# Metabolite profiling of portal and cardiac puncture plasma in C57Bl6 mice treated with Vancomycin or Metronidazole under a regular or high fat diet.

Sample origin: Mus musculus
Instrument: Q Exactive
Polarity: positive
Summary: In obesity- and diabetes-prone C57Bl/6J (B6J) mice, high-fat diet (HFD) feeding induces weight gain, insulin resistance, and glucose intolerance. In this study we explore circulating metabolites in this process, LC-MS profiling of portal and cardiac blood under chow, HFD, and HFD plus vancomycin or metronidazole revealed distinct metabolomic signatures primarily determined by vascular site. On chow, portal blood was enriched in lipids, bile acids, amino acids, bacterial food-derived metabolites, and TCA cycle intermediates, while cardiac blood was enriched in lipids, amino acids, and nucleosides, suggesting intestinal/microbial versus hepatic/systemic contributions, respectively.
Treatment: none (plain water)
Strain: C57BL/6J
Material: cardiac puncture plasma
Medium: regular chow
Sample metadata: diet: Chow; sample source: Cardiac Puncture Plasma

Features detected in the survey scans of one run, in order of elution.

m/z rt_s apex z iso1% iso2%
92.336 101 2.2e5 - - -
553.332 102 2.2e6 1 34 8
502.241 102 9.6e5 1 35 -
391.282 102 2.7e6 1 28 5
513.339 102 2.2e6 1 30 6
373.271 102 1.5e6 1 27 -
313.319 102 6.3e5 1 19 -
413.214 102 3.1e5 - - -
244.132 102 2.3e5 - - -
431.261 102 2.5e6 1 17 -
517.334 102 1.2e6 1 31 -
334.220 102 8.1e5 1 18 -
634.447 102 5.6e5 1 35 -
355.261 102 4.3e5 1 25 -
620.359 102 4.0e5 1 38 -
500.328 102 3.1e5 - - -
453.243 102 3.0e5 - - -
396.238 102 2.4e5 - - -
448.288 102 2.7e6 1 30 4
353.245 102 1.8e6 1 28 -
488.319 102 1.2e6 - - -
317.193 102 8.5e5 1 18 -
539.316 102 5.3e5 1 37 -
219.194 102 3.7e5 - - -
362.251 102 2.8e5 - - -
478.203 102 2.4e5 - - -
546.361 102 2.2e5 - - -
180.101 102 2.2e5 - - -
320.204 102 2.0e5 - - -
413.250 103 6.7e5 1 31 -
648.550 103 2.2e5 1 45 -
499.323 103 8.5e5 - - -
458.271 103 6.2e5 - - -
449.146 103 5.9e5 1 28 -
646.535 103 5.1e5 1 45 -
522.235 103 4.5e5 1 39 -
345.224 103 3.5e5 - - -
379.209 103 2.2e5 - - -
317.208 103 2.0e5 - - -
236.220 103 2.0e5 - - -
